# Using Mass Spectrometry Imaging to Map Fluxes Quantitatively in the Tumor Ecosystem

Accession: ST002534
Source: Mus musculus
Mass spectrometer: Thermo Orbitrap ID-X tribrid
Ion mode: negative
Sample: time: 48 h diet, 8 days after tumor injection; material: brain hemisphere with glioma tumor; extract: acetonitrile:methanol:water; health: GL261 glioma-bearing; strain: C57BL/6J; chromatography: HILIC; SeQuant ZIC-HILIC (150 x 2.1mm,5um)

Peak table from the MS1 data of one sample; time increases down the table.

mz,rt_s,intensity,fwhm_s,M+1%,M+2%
239.140,278,2.0e3,57,-,-
203.089,278,1.6e3,11,-,-
287.052,280,2.6e4,10,8,-
225.064,280,1.8e4,11,11,-
130.931,280,7.6e3,15,-,-
111.020,280,7.3e3,15,-,-
142.066,280,7.2e3,10,-,-
446.168,280,5.4e3,10,-,-
98.025,280,5.2e3,107,-,-
414.170,280,3.6e3,11,-,-
153.030,280,3.5e3,13,-,-
429.154,280,2.7e3,8,-,-
133.014,280,2.7e3,74,-,-
91.030,280,2.6e3,55,-,-
407.172,280,2.2e3,8,-,-
204.080,280,2.0e3,10,-,-
135.045,280,1.9e3,72,-,-
256.020,280,1.9e3,50,-,-
115.076,280,1.8e3,89,-,-
805.718,280,1.7e3,13,-,-
424.031,280,1.6e3,8,-,-
217.035,280,1.5e3,10,-,-
399.029,280,1.5e3,11,-,-
203.080,282,1.3e4,17,-,-
99.926,282,8.0e3,13,-,-
134.047,282,5.5e3,33,-,-
283.068,282,5.3e3,11,-,-
154.945,282,3.3e3,8,-,-
254.982,282,2.6e3,27,-,-
205.072,282,2.0e3,15,-,-
376.119,282,1.7e3,10,-,-
317.980,282,1.5e3,8,-,-
110.025,282,1.5e3,51,-,-
135.028,284,2.9e4,10,18,9
327.057,284,1.5e4,11,12,-
316.981,284,1.3e4,11,-,-
308.995,284,1.3e4,11,-,-
239.004,284,1.0e4,11,-,-
77.970,284,9.4e3,74,-,-
75.009,284,8.0e3,40,-,-
